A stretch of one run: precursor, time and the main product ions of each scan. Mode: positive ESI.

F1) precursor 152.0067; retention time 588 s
{"peak_mz": [69.9391, 88.0043, 97.0096, 115.9647, 148.0736], "i": [15, 100, 35, 20, 20]}

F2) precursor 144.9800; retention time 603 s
{"peak_mz": [62.9294, 103.9555, 121.9661], "i": [20, 11, 100]}

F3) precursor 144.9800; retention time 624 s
{"peak_mz": [62.9294, 103.9555, 121.9661], "i": [21, 14, 100]}

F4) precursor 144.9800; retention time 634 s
{"peak_mz": [62.9295, 103.9556, 121.9662], "i": [23, 12, 100]}

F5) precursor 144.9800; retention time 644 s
{"peak_mz": [62.9295, 103.9557, 121.9662], "i": [18, 12, 100]}

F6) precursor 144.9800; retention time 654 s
{"peak_mz": [62.9295, 103.9557, 121.9662], "i": [20, 10, 100]}

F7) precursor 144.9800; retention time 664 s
{"peak_mz": [62.9295, 103.9556, 121.9661], "i": [22, 13, 100]}

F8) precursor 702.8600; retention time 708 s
{"peak_mz": [90.9766, 158.9642, 226.9517, 294.9385, 362.9265], "i": [55, 50, 100, 6, 8]}

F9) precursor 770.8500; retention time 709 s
{"peak_mz": [90.9766, 158.9641, 226.9517, 226.9726, 362.9269], "i": [52, 55, 100, 4, 10]}

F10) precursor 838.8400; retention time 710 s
{"peak_mz": [90.9765, 158.9642, 199.0224, 226.9519, 271.1090, 294.9382, 362.9263, 406.1785, 430.9139, 519.2272], "i": [45, 54, 6, 100, 5, 6, 10, 6, 5, 6]}

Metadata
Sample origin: Rattus
MS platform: Q Exactive
Preparation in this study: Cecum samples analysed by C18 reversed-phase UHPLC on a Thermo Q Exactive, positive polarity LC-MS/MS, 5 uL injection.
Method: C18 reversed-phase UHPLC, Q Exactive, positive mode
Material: cecum
Study: SEED - Rat Cecum
Tags: SEED, CMI, rat, cecum
